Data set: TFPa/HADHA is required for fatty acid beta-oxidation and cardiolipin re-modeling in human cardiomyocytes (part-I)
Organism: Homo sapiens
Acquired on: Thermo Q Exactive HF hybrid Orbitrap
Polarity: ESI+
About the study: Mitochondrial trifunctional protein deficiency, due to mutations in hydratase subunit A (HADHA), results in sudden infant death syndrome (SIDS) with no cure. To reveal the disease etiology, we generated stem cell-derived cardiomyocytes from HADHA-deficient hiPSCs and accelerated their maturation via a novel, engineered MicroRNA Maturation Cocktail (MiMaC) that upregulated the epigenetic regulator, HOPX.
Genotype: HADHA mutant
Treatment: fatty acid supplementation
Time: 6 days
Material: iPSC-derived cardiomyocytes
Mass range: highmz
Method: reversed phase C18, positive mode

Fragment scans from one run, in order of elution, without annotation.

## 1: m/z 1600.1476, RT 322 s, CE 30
peak_mz = { 184.0733,760.5854,86.0964,304.1997,124.9995 };
int = { 1000,203,75,38,36 };

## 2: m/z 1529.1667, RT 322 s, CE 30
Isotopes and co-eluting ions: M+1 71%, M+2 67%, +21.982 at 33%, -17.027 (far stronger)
peak_mz = { 184.0734,86.0965,760.5858,185.0772,761.5912,124.9999,1529.1727,769.5934,768.5889 };
int = { 1000,91,70,69,55,43,36,27,25 };

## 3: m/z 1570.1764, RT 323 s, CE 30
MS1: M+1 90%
peak_mz = { 184.0733,86.0964,760.5848,810.6003,1570.1768,124.9999 };
int = { 1000,109,102,102,65,54 };

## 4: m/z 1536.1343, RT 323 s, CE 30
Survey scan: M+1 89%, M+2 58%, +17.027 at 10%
peak_mz = { 184.0734,760.5842,761.5882,86.0965,185.0770,125.0000 };
int = { 1000,156,144,81,61,43 };

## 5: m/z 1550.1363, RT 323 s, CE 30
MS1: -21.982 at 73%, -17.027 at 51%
peak_mz = { 184.0733,761.5872,760.5849,86.0965,185.0769,124.9995 };
int = { 1000,138,130,87,62,36 };

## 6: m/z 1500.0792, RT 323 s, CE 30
peak_mz = { 361.2739,390.2762,362.2768,304.1917,81.0699,91.0541,184.0732,710.3577,133.1010,119.0856,391.2796,609.5193,292.3014,218.4216,99.5292,171.1191,73.3647,170.7705 };
int = { 1000,450,338,131,111,101,98,93,84,82,81,75,68,68,66,65,62,60 };

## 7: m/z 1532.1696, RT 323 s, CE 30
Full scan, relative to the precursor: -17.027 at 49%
peak_mz = { 184.0735,86.0965,782.5655,146.9819,504.3430,599.5040,304.2104,198.0892,723.4897,125.0000,760.5804,478.3271,577.5172,783.5637,185.0771,71.0731,761.5919,713.6233 };
int = { 1000,367,360,242,139,104,100,92,92,86,76,75,72,65,60,54,25,22 };

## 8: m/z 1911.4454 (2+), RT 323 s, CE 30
peak_mz = { 184.0734,86.0964,760.5845,782.5654,1520.1660,146.9816,599.5005,761.5880,1521.1539,124.9994,723.4920,1542.1492,185.0774,198.0896,577.5183,783.5685,304.2248,774.5959 };
int = { 1000,149,145,102,93,87,79,65,63,53,50,43,39,36,28,21,21,20 };

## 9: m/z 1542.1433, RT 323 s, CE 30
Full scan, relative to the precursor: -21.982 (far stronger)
peak_mz = { 782.5670,146.9818,599.5009,723.4934,86.0964,1542.1398,577.5197,184.0735,774.6024,95.0855,304.2144,198.0887,81.0700,86.9477,71.0730,83.0853,109.1011 };
int = { 1000,488,326,251,222,175,139,131,50,46,39,37,35,31,29,26,26 };

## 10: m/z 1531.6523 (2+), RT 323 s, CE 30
peak_mz = { 184.0733,782.5652,86.0965,760.5765,504.3450,1531.6322,146.9815,599.5020,723.4891,577.5170,185.0766,198.0895,478.3292,761.5881,304.2000,1542.1208,783.5685,770.6061 };
int = { 1000,218,184,107,99,85,83,83,60,59,57,51,50,48,42,27,27,23 };

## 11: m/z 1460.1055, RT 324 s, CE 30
peak_mz = { 184.0734,760.5848,86.0965,125.0002 };
int = { 1000,148,79,38 };

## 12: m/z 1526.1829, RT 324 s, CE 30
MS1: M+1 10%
peak_mz = { 184.0734,185.0768,186.0777,1526.1791,86.0965,763.5922,764.5934,762.5880,124.9997,187.0811,765.5967,761.5821,304.2272,304.1873,760.5787 };
int = { 1000,300,235,120,107,93,70,63,58,47,39,39,34,28,20 };

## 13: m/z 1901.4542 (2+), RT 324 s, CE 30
peak_mz = { 184.0734,760.5853,1521.1644,86.0964,1520.1611,761.5889,1522.1627,185.0769,125.0001,304.2030 };
int = { 1000,122,119,90,87,79,76,64,41,20 };

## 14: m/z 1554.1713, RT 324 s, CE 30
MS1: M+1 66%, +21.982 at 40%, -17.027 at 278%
peak_mz = { 184.0733,86.0964,760.5855,794.6077,1554.1775,185.0775,124.9998,762.5883,761.5865,186.0776,304.2158,763.5939 };
int = { 1000,114,90,78,58,56,48,47,31,30,26,24 };

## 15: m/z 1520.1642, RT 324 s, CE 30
peak_mz = { 184.0734,760.5849,86.0964,1520.1630,124.9998 };
int = { 1000,190,97,67,52 };

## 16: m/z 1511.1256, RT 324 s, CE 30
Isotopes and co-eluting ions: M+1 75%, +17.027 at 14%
peak_mz = { 184.0733,760.5847,86.0964,761.5880,185.0768,124.9999 };
int = { 1000,141,86,80,41,41 };

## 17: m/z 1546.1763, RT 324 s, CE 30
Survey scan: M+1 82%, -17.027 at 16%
peak_mz = { 184.0733,786.6003,760.5848,86.0965,1546.1774,124.9999 };
int = { 1000,124,122,101,93,49 };

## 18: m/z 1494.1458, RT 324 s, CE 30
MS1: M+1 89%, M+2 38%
peak_mz = { 184.0734,86.0965,760.5862,734.5699,1494.1409,124.9999 };
int = { 1000,90,78,77,64,50 };

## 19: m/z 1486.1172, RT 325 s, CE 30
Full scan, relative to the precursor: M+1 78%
peak_mz = { 184.0734,760.5850,86.0965,761.5833,185.0767,124.9997,304.2000 };
int = { 1000,237,67,41,37,36,35 };

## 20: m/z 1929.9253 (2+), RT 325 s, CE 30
peak_mz = { 184.0734,760.5852,761.5878,86.0964,1520.1698,1521.1561,185.0770,125.0000 };
int = { 1000,209,85,72,53,46,37,35 };

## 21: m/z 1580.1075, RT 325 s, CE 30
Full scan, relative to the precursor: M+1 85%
peak_mz = { 605.5499,184.0733,95.0855,81.0701,109.1010,352.2849,304.2104,83.0854,265.2522,71.0856,97.1012,85.1012,121.1012 };
int = { 1000,94,71,54,40,39,39,39,35,34,33,29,25 };

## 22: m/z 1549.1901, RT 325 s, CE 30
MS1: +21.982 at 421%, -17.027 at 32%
peak_mz = { 184.0734,185.0769,86.0964,1549.1866,124.9998,186.0778,787.6048,762.5912,761.5881,788.6078,786.6031 };
int = { 1000,178,112,92,60,55,49,44,41,38,21 };

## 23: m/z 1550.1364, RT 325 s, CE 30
peak_mz = { 184.0734,761.5876,760.5854,86.0965,185.0770,125.0000 };
int = { 1000,109,102,68,67,33 };

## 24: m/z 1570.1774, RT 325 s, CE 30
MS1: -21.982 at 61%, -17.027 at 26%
peak_mz = { 184.0733,86.0964,760.5844,810.5999,1570.1771,124.9999 };
int = { 1000,108,93,85,57,57 };

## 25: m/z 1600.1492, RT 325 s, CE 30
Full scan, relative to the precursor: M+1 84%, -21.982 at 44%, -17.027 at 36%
peak_mz = { 184.0735,810.6016,760.5865,86.0964,304.2062,125.0001 };
int = { 1000,118,90,74,56,46 };

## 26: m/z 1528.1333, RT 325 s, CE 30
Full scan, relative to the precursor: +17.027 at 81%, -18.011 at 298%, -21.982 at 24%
peak_mz = { 184.0734,760.5848,86.0964,124.9999,768.5915 };
int = { 1000,163,83,47,32 };

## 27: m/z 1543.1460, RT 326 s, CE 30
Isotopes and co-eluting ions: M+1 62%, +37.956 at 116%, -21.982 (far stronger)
peak_mz = { 146.9818,782.5680,783.5703,184.0735,86.0965,599.5010,600.5045,606.5535,723.4914,1543.1533,605.5527,724.4968,607.5583,95.0856,577.5187,81.0700,578.5205,83.0857 };
int = { 1000,998,972,383,364,355,321,299,277,272,263,240,142,136,122,107,104,99 };

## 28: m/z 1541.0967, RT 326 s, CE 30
peak_mz = { 605.5502,184.0733,95.0856,81.0697,361.2740,109.1012,390.2767,304.2060,83.0856,85.1013,352.2833,86.0965,71.0856,97.1013,341.3044 };
int = { 1000,201,96,89,77,62,57,52,51,40,38,38,37,37,21 };

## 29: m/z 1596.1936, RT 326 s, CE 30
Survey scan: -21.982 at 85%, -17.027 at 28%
peak_mz = { 184.0733,86.0964,185.0768,124.9997,786.6022,811.6023,787.6027,810.5990 };
int = { 1000,104,60,54,44,43,37,35 };

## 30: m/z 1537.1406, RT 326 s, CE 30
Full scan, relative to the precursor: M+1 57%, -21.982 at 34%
peak_mz = { 184.0734,786.6010,86.0965,125.0000,761.5900,185.0770,760.5845,304.2108 };
int = { 1000,88,76,44,41,36,33,23 };
